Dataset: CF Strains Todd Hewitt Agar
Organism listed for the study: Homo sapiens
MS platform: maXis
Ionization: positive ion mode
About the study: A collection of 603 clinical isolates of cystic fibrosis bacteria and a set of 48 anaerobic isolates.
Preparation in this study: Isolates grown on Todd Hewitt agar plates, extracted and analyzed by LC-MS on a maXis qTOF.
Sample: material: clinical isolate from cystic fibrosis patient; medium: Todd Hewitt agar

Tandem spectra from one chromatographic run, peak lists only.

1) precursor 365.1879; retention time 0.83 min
269.113(13)
254.155(5)
249.095(6)
235.148(6)
229.150(5)
221.144(7)
212.148(6)
210.124(7)
207.122(6)
205.098(7)
203.105(7)
199.105(11)
199.057(7)
188.069(6)
181.096(13)
180.025(12)
178.131(9)
167.088(10)
166.085(40)
165.104(8)
164.105(10)
155.040(8)
153.098(5)
149.062(13)
146.060(6)
132.102(11)
131.046(11)
128.113(5)
121.083(13)
120.079(100)
119.073(7)
118.067(7)
112.073(8)
110.072(7)
103.056(18)
86.097(15)

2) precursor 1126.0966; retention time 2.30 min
922.007(23)
921.066(9)
828.472(9)
802.163(9)
743.413(8)
740.381(8)
695.684(10)
617.226(10)
602.254(11)
588.247(11)
527.110(8)
511.167(9)
492.831(9)
480.212(9)
459.188(8)
455.239(9)
455.201(8)
439.231(9)
358.155(8)
314.164(10)
301.117(10)
279.182(10)
279.126(9)
265.251(11)
265.115(9)
264.898(8)
229.150(10)
207.909(8)
206.097(21)
205.097(100)
190.074(21)
188.069(53)
160.101(11)
157.134(9)
147.095(8)
146.060(10)

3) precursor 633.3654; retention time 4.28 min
631.337(63)
593.322(16)
591.638(13)
586.268(14)
571.333(16)
551.779(14)
514.281(15)
514.242(15)
493.238(17)
412.225(13)
400.210(15)
377.186(18)
376.183(17)
360.195(23)
340.168(13)
312.199(17)
306.917(15)
298.183(15)
296.193(18)
276.158(14)
270.143(15)
265.089(13)
245.140(18)
244.129(38)
230.116(43)
229.155(53)
215.136(24)
214.127(14)
213.124(100)
211.144(19)
211.109(22)
173.128(20)
169.131(29)
155.080(24)
120.077(21)
116.069(24)

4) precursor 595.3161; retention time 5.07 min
578.382(14)
562.284(15)
515.212(13)
505.034(15)
496.342(12)
438.178(17)
428.705(13)
428.261(12)
424.198(12)
414.760(12)
403.989(13)
397.284(12)
379.174(14)
340.175(15)
335.167(12)
299.110(12)
281.186(12)
281.128(51)
277.131(15)
257.139(15)
253.133(17)
243.152(19)
230.113(100)
229.156(18)
227.138(12)
213.093(22)
199.068(15)
189.102(14)
177.107(13)
146.092(17)
142.088(14)
135.002(17)
133.081(12)
123.138(16)
116.070(12)
102.064(14)

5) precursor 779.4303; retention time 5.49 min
779.420(24)
771.369(15)
672.222(15)
563.972(15)
549.087(16)
508.295(19)
494.876(16)
455.329(15)
424.377(16)
408.130(15)
405.233(15)
404.232(27)
375.955(14)
375.212(17)
359.240(17)
344.179(18)
321.158(14)
317.964(15)
308.182(16)
307.168(33)
281.169(16)
280.166(15)
279.171(100)
251.168(19)
248.203(16)
216.071(16)
215.198(18)
207.992(17)
181.021(23)
180.101(25)
170.084(16)
157.937(15)
149.013(16)
134.996(14)
84.083(16)
83.049(19)

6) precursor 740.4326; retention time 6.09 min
581.158(6)
568.201(6)
513.107(6)
475.814(7)
454.189(42)
453.308(8)
453.185(100)
452.830(6)
452.174(6)
451.110(6)
446.969(8)
440.724(6)
438.990(6)
438.184(7)
437.197(28)
395.305(6)
379.255(7)
360.020(6)
353.001(6)
326.169(7)
319.185(6)
310.227(9)
281.156(7)
255.872(6)
245.128(7)
236.130(6)
233.152(6)
224.108(6)
207.912(9)
190.998(7)
176.069(7)
172.993(7)
135.002(6)
130.098(7)
102.054(6)
85.099(6)

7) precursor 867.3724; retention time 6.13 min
455.166(8)
454.170(27)
453.167(100)
438.197(6)
437.194(11)

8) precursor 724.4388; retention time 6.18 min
677.211(8)
609.104(8)
605.205(9)
602.245(8)
583.523(8)
574.068(8)
555.075(10)
536.158(9)
500.024(8)
496.993(11)
491.164(8)
461.043(8)
454.015(11)
453.162(8)
438.198(40)
437.257(11)
437.189(100)
413.716(9)
402.160(9)
375.878(8)
367.272(15)
366.902(8)
333.051(10)
329.134(8)
313.326(8)
311.215(9)
274.239(9)
242.136(10)
237.182(9)
237.050(8)
216.144(9)
175.027(9)
166.974(9)
140.080(13)
129.096(8)
123.114(10)

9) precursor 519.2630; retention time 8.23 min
519.264(100)
517.367(7)
516.345(10)
460.250(13)
459.347(7)
459.304(12)
444.317(8)
443.345(11)
421.026(15)
365.275(8)
364.180(8)
364.140(10)
363.177(16)
320.069(18)
311.002(14)
308.113(11)
302.268(6)
292.835(9)
285.180(8)
277.147(9)
270.139(9)
269.053(13)
261.264(12)
252.051(12)
251.099(13)
238.104(11)
229.156(12)
215.070(7)
215.047(9)
209.075(18)
206.025(8)
184.888(11)
184.067(16)
164.931(10)
136.049(15)
135.116(16)

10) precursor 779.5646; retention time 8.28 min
779.565(100)
777.627(12)
776.591(14)
776.369(11)
771.293(12)
762.902(12)
718.521(12)
718.475(14)
687.431(28)
686.431(26)
685.514(18)
685.426(28)
664.514(10)
608.585(12)
551.326(10)
519.270(11)
502.901(11)
497.276(11)
496.276(12)
480.291(11)
465.001(10)
461.189(11)
446.339(12)
411.330(12)
391.037(11)
381.768(12)
339.299(12)
299.251(11)
266.259(12)
235.995(11)
203.176(11)
175.091(18)
146.994(13)
123.120(14)
100.118(14)
97.029(15)

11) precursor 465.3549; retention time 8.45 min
465.355(100)
447.225(3)
446.443(4)
411.676(4)
406.345(5)
402.388(5)
394.373(4)
393.331(3)
389.312(6)
387.334(5)
387.279(4)
360.246(4)
354.160(4)
353.258(4)
353.230(5)
347.250(3)
341.904(4)
328.323(4)
312.296(5)
311.296(8)
309.254(6)
282.253(3)
225.052(4)
184.170(6)
179.964(5)
143.103(7)
137.064(6)
136.044(4)
133.102(6)
133.083(4)
120.075(5)
105.938(4)
102.092(6)
100.965(4)
88.074(6)
50.008(5)

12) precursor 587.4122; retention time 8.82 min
587.411(100)
585.099(10)
583.158(10)
577.517(13)
550.439(11)
541.225(10)
522.743(11)
486.914(10)
460.336(14)
453.477(10)
451.283(12)
413.215(13)
404.089(13)
381.267(10)
378.303(10)
369.046(12)
368.351(12)
336.894(10)
328.356(11)
326.169(10)
314.281(13)
311.296(12)
293.178(11)
287.158(13)
285.277(24)
285.241(13)
283.263(11)
271.245(11)
257.199(11)
251.792(12)
249.260(10)
215.102(10)
177.146(12)
176.065(12)
169.046(14)
137.134(14)

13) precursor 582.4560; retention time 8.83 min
560.433(9)
530.521(9)
477.368(6)
440.387(14)
439.372(7)
408.898(6)
394.306(6)
372.998(7)
343.151(8)
328.291(6)
327.190(6)
321.287(7)
317.135(6)
295.173(7)
291.151(8)
286.037(7)
284.268(15)
283.262(100)
282.711(6)
259.113(8)
258.214(10)
244.164(6)
238.856(10)
227.144(7)
226.225(7)
225.219(6)
215.164(8)
213.000(7)
212.959(7)
176.068(8)
165.105(9)
161.126(6)
141.122(7)
135.072(6)
133.086(7)
100.030(7)

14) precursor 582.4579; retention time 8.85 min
582.454(7)
580.574(7)
580.253(7)
566.615(9)
536.279(7)
523.339(9)
476.296(7)
467.332(9)
449.246(10)
409.659(7)
356.285(9)
349.262(7)
321.273(10)
299.258(9)
293.175(7)
284.266(17)
283.264(100)
282.317(10)
282.272(10)
281.947(8)
279.240(8)
271.141(7)
255.236(7)
253.221(7)
201.990(10)
193.145(8)
177.125(10)
170.110(8)
156.102(9)
135.049(9)
133.093(13)
126.118(7)
125.131(10)
109.107(8)
89.062(9)
85.098(8)

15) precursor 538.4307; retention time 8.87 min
536.486(7)
536.168(9)
479.320(7)
464.955(9)
447.356(9)
395.321(8)
357.088(10)
356.090(7)
355.080(10)
353.364(8)
353.315(9)
340.321(7)
323.182(10)
312.300(8)
308.148(7)
299.054(13)
297.274(7)
291.204(7)
285.270(8)
285.002(7)
284.263(21)
283.310(7)
283.261(100)
282.279(7)
281.113(7)
258.275(9)
256.258(16)
223.076(8)
221.224(8)
221.136(9)
203.944(8)
188.075(8)
123.131(7)
106.012(11)
102.088(8)
85.099(9)

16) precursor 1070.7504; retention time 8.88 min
950.530(16)
925.356(19)
763.259(12)
751.317(13)
718.483(14)
687.447(26)
686.437(47)
685.435(100)
578.468(12)
478.924(17)
410.309(14)
409.308(34)
409.236(13)
409.192(12)
408.309(45)
407.352(15)
405.264(16)
363.300(20)
362.315(13)
317.068(14)
311.261(15)
295.166(16)
267.171(17)
266.170(31)
251.174(14)
250.177(42)
248.050(12)
236.164(42)
230.165(12)
222.187(19)
221.172(27)
220.165(16)
192.135(15)
192.096(15)
183.004(19)
180.095(13)

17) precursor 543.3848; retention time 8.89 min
543.386(100)
541.542(8)
540.526(8)
540.337(5)
525.314(7)
524.485(6)
484.232(6)
427.326(7)
415.918(5)
400.981(6)
363.017(5)
355.058(6)
346.118(6)
330.159(5)
313.270(6)
311.305(7)
303.070(5)
300.063(6)
293.100(7)
287.140(5)
284.257(6)
283.260(7)
257.260(12)
256.266(17)
250.220(5)
236.982(5)
207.987(7)
197.939(6)
193.083(6)
177.087(9)
165.092(6)
157.081(7)
149.127(8)
109.097(8)
85.097(5)
81.068(6)

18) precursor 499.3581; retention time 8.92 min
499.359(100)
497.214(3)
496.317(3)
496.261(3)
483.073(3)
477.658(3)
464.751(4)
463.346(3)
460.928(3)
451.210(4)
435.925(3)
426.435(4)
425.454(4)
389.100(3)
371.271(3)
368.996(3)
367.950(3)
366.301(3)
359.432(4)
333.280(3)
321.155(3)
312.029(3)
301.211(3)
283.264(5)
273.798(4)
256.291(3)
251.969(4)
250.091(3)
243.115(4)
242.851(4)
218.148(3)
213.118(3)
211.149(4)
164.069(4)
132.104(4)
125.120(3)

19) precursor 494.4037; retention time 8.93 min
492.304(11)
462.363(7)
441.809(6)
399.779(7)
367.325(7)
346.173(9)
313.273(9)
311.713(8)
307.104(6)
301.173(6)
286.208(6)
285.264(6)
285.109(5)
284.294(8)
284.264(24)
283.262(100)
243.195(8)
241.178(8)
238.930(5)
225.051(9)
219.059(8)
218.074(6)
214.123(7)
206.110(6)
175.035(8)
169.043(8)
165.130(6)
157.079(7)
151.076(7)
135.003(9)
133.092(8)
132.985(5)
125.100(10)
121.969(9)
99.042(7)
93.069(5)

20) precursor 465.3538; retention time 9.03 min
465.353(100)
463.329(5)
450.408(3)
447.287(3)
444.316(3)
426.285(4)
410.736(3)
407.178(3)
399.795(3)
393.193(3)
388.034(4)
382.221(5)
367.279(4)
365.297(3)
355.181(3)
353.284(5)
353.230(11)
353.172(7)
352.220(3)
351.292(5)
335.173(4)
331.261(4)
319.312(4)
299.240(3)
283.169(3)
283.005(3)
281.049(4)
262.148(5)
233.109(3)
207.010(4)
203.119(5)
199.104(4)
183.027(3)
176.062(5)
172.104(4)
169.211(3)

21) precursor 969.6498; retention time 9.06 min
969.649(100)
967.605(14)
967.411(9)
965.678(9)
906.410(10)
843.803(9)
822.532(11)
787.569(11)
767.327(10)
751.441(10)
746.822(9)
702.449(13)
691.590(12)
685.518(9)
634.493(12)
633.336(11)
625.571(12)
623.569(10)
608.551(10)
606.554(22)
605.546(20)
599.540(11)
577.406(11)
466.347(10)
464.255(11)
390.081(10)
368.315(11)
342.295(14)
341.305(12)
340.277(14)
339.317(11)
339.284(11)
303.229(11)
285.247(9)
257.212(13)
199.113(12)

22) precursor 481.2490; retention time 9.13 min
481.248(100)
479.433(10)
468.338(7)
467.207(8)
461.275(10)
426.190(21)
425.179(14)
405.209(7)
399.328(9)
371.157(6)
365.807(10)
365.241(9)
363.287(7)
343.034(10)
329.102(10)
323.154(6)
309.112(6)
291.116(7)
281.056(11)
279.818(7)
276.079(7)
275.081(13)
251.235(6)
246.237(7)
239.145(7)
226.175(9)
223.139(10)
218.128(6)
213.125(7)
201.155(8)
181.153(8)
177.088(6)
145.101(6)
133.072(12)
111.080(7)
95.085(8)

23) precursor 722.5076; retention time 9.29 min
686.512(5)
686.444(14)
685.437(100)
679.476(8)
664.426(8)
607.385(8)
581.565(6)
580.565(15)
578.512(6)
563.528(7)
561.391(4)
559.497(5)
551.316(8)
550.492(6)
549.486(10)
537.500(9)
537.490(5)
536.476(6)
535.474(19)
467.418(5)
382.304(5)
381.296(13)
355.272(5)
343.771(5)
326.270(11)
325.275(7)
313.267(4)
312.263(7)
311.264(5)
299.254(6)
296.254(8)
195.004(5)
164.007(9)
155.010(5)
120.962(5)
95.086(8)

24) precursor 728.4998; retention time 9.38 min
728.504(8)
726.504(6)
726.028(4)
704.436(3)
688.445(4)
687.440(17)
686.439(60)
685.435(100)
676.353(3)
621.398(2)
601.373(3)
590.518(3)
589.520(9)
585.477(3)
521.495(2)
467.400(3)
416.324(3)
340.810(2)
339.288(4)
331.186(3)
325.274(5)
273.185(4)
263.196(2)
233.174(3)
215.147(7)
208.001(3)
200.130(3)
186.119(6)
173.121(3)
167.211(3)
164.010(4)
157.107(3)
142.097(3)
117.089(4)
108.085(3)
87.047(4)

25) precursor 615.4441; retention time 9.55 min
615.443(100)
613.395(3)
612.917(5)
612.411(4)
611.914(4)
609.055(4)
600.427(4)
576.175(5)
573.363(4)
569.395(3)
530.695(3)
503.319(4)
489.382(4)
475.038(3)
469.418(3)
444.421(5)
403.205(7)
346.270(4)
313.304(4)
285.254(4)
280.090(4)
272.297(5)
268.264(4)
230.217(4)
204.081(4)
187.068(4)
166.084(5)
150.044(6)
139.075(4)
139.012(5)
135.118(4)
123.111(4)
123.083(5)
109.102(4)
102.088(5)
101.071(4)

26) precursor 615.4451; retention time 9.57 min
615.444(100)
613.347(3)
560.377(4)
538.925(3)
537.518(3)
515.343(7)
493.419(3)
487.327(4)
468.493(3)
463.694(3)
437.289(3)
403.197(8)
375.220(3)
356.064(3)
349.228(6)
339.211(4)
332.048(4)
331.179(3)
313.295(3)
312.299(5)
311.356(3)
283.263(6)
283.176(4)
271.222(6)
261.187(3)
221.139(3)
215.155(4)
184.208(4)
183.095(3)
181.978(4)
177.111(7)
123.118(3)
119.086(4)
102.066(3)
101.071(10)
98.013(3)

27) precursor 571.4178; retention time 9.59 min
571.418(100)
569.581(3)
569.410(3)
568.604(2)
568.566(4)
568.394(3)
551.387(3)
548.520(3)
521.862(3)
518.539(3)
513.364(3)
441.217(2)
425.324(3)
402.807(2)
373.674(3)
358.160(3)
341.327(3)
332.171(3)
313.304(2)
313.171(3)
312.293(3)
311.300(5)
303.309(3)
300.263(2)
287.148(2)
286.252(3)
284.294(3)
283.265(2)
278.184(3)
265.173(2)
240.201(3)
231.110(2)
229.171(4)
178.992(2)
168.801(3)
115.069(3)

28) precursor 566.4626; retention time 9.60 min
555.577(6)
554.477(5)
551.477(6)
507.436(6)
445.827(5)
445.445(6)
443.881(6)
406.250(5)
371.249(7)
338.970(5)
333.164(6)
314.182(5)
313.303(9)
313.264(7)
312.297(30)
311.295(100)
299.297(5)
283.285(10)
282.288(6)
277.184(5)
273.229(5)
239.152(5)
235.828(5)
225.186(5)
203.179(6)
197.182(5)
197.163(6)
195.122(5)
177.111(5)
163.057(5)
161.129(6)
135.038(5)
133.081(7)
123.116(5)
110.106(7)
89.058(6)

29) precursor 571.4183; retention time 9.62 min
571.418(100)
569.558(5)
569.377(7)
553.452(4)
536.223(5)
530.425(5)
525.301(3)
523.271(4)
475.463(5)
473.328(4)
445.252(4)
441.234(5)
435.067(4)
428.248(5)
353.188(4)
335.156(4)
313.296(5)
311.317(4)
311.289(4)
299.251(5)
298.244(4)
292.678(4)
287.142(4)
284.288(4)
278.181(4)
251.178(4)
239.127(5)
179.064(3)
177.117(4)
143.077(4)
142.092(4)
133.087(5)
117.039(7)
89.060(4)
80.058(6)
79.007(4)

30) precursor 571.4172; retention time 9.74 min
571.418(100)
569.374(15)
568.570(17)
556.393(10)
551.406(10)
531.337(11)
530.206(10)
529.338(10)
527.346(10)
473.276(12)
441.343(11)
417.220(20)
409.441(13)
341.301(13)
340.850(11)
340.347(10)
330.344(12)
329.199(10)
329.169(13)
314.200(12)
313.176(11)
312.320(36)
312.279(12)
311.288(19)
285.298(10)
284.298(27)
283.265(26)
279.192(23)
245.140(13)
239.112(11)
231.117(11)
221.133(14)
195.103(12)
144.080(13)
135.114(10)
111.080(11)

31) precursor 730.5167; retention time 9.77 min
727.468(5)
726.499(4)
704.449(4)
690.456(3)
689.515(3)
688.448(8)
687.439(32)
686.542(3)
686.441(100)
685.435(63)
685.255(3)
591.517(3)
590.527(9)
589.517(9)
587.508(3)
585.503(3)
549.492(3)
545.489(3)
492.273(3)
339.293(3)
326.272(5)
325.272(11)
322.278(4)
313.269(6)
311.258(6)
308.259(4)
300.263(3)
285.239(3)
238.789(3)
207.996(5)
203.127(5)
164.009(3)
145.091(3)
125.136(4)
120.967(3)
88.036(5)

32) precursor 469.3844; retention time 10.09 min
469.386(100)
466.356(7)
427.101(7)
426.284(8)
425.332(8)
397.324(8)
387.393(9)
381.791(9)
345.279(8)
339.112(9)
334.086(7)
296.900(8)
296.253(12)
295.269(9)
291.815(14)
265.789(10)
251.957(15)
245.025(10)
240.229(13)
203.000(6)
198.998(10)
187.236(6)
151.098(11)
141.021(8)
133.090(13)
116.052(9)
115.073(11)
97.101(9)

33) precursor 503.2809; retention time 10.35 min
503.283(100)
501.487(12)
501.454(14)
501.413(15)
501.344(9)
500.286(10)
482.921(16)
467.309(10)
463.321(14)
463.281(12)
461.338(9)
458.716(7)
457.276(21)
456.704(8)
447.401(9)
435.294(10)
416.202(9)
401.244(9)
389.210(7)
378.720(14)
367.234(15)
366.232(10)
359.209(12)
353.229(11)
337.222(11)
293.212(12)
277.219(11)
239.240(16)
229.093(11)
201.132(13)
200.861(10)
154.054(12)
145.098(13)
135.000(12)
107.069(15)
97.066(17)

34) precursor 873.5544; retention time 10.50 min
873.548(100)
830.974(14)
786.014(17)
744.504(16)
735.483(19)
735.441(15)
734.463(15)
727.516(14)
709.442(19)
708.481(14)
706.467(20)
704.475(15)
700.438(15)
619.520(14)
617.314(23)
577.388(20)
475.276(20)
402.200(17)
367.932(20)
327.305(17)
315.297(18)
306.819(15)
285.234(15)
282.070(21)
271.220(19)
259.234(16)
233.173(16)
229.144(17)
213.116(17)
211.080(15)
208.113(22)
207.002(15)
195.005(18)
162.081(15)
145.084(17)
87.043(44)

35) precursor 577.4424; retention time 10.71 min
577.440(100)
575.400(38)
575.224(13)
574.514(15)
574.395(13)
560.139(21)
555.219(12)
517.433(16)
487.320(12)
465.269(19)
423.819(16)
401.291(16)
384.190(13)
382.190(14)
350.770(21)
321.257(19)
321.231(14)
309.191(20)
307.212(21)
294.247(16)
293.203(38)
285.246(13)
282.273(13)
281.295(12)
280.289(13)
244.853(15)
211.210(17)
209.955(17)
201.865(20)
197.076(18)
195.130(13)
185.020(18)
173.076(20)
144.106(12)
123.113(18)
109.102(13)

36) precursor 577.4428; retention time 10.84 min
577.442(100)
575.916(11)
575.344(20)
575.268(15)
558.386(11)
535.371(13)
531.528(11)
499.046(14)
448.347(14)
447.354(13)
442.294(10)
389.194(13)
350.290(13)
311.292(12)
307.240(11)
307.216(15)
295.210(12)
294.677(11)
293.241(16)
293.206(77)
289.236(13)
288.016(12)
286.251(11)
285.241(15)
281.292(12)
269.078(13)
267.278(11)
204.842(14)
197.081(12)
192.181(15)
143.010(12)
134.998(11)
132.987(15)
95.088(14)
86.109(16)
55.992(16)

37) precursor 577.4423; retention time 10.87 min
577.445(100)
575.406(23)
574.551(10)
574.491(10)
574.372(11)
574.167(9)
573.339(9)
488.472(9)
475.306(10)
446.346(9)
432.404(10)
415.399(9)
399.072(13)
323.339(12)
322.253(9)
321.233(9)
312.869(9)
306.373(13)
299.306(9)
295.220(9)
293.206(74)
285.246(10)
282.285(9)
273.184(11)
271.231(9)
260.134(9)
238.073(10)
203.107(9)
196.131(11)
190.128(11)
167.069(10)
159.011(10)
134.147(11)
111.121(9)
107.009(9)
104.998(11)

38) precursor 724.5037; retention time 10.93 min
722.468(18)
686.436(21)
685.433(19)
682.442(18)
681.459(18)
680.451(23)
679.445(100)
662.437(51)
661.430(81)
623.385(43)
607.380(14)
606.374(20)
605.371(49)
590.757(14)
563.500(18)
562.047(14)
554.388(14)
553.394(16)
551.314(13)
550.316(26)
549.308(37)
527.480(15)
511.254(14)
454.506(13)
331.258(14)
327.265(13)
316.717(14)
313.180(25)
287.174(15)
200.121(18)
187.029(15)
164.008(13)
163.115(14)
123.116(16)
120.966(24)
109.106(15)

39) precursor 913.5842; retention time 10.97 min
913.588(100)
911.747(7)
911.622(12)
911.569(14)
910.574(11)
909.584(8)
842.454(7)
801.361(9)
729.814(9)
725.685(10)
715.657(7)
706.471(7)
675.470(8)
659.360(8)
658.356(12)
657.354(7)
562.365(6)
561.408(8)
549.479(7)
533.328(10)
513.027(7)
493.397(7)
478.938(8)
474.995(7)
437.185(7)
433.299(7)
314.278(10)
313.175(7)
312.265(7)
287.188(9)
203.125(8)
200.124(10)
186.101(8)
162.054(9)
131.030(11)
87.040(8)

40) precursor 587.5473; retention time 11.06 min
587.548(100)
585.535(19)
583.825(8)
573.258(7)
570.506(7)
569.419(9)
543.465(9)
539.553(6)
531.383(9)
505.319(7)
499.486(8)
496.443(8)
476.013(7)
470.309(7)
459.346(6)
459.295(6)
456.870(6)
333.222(9)
322.199(9)
322.139(6)
299.278(6)
293.212(7)
285.237(9)
259.256(6)
255.233(7)
243.257(7)
239.228(7)
226.219(6)
184.893(8)
176.070(7)
151.149(6)
124.110(8)
109.098(6)
83.087(11)
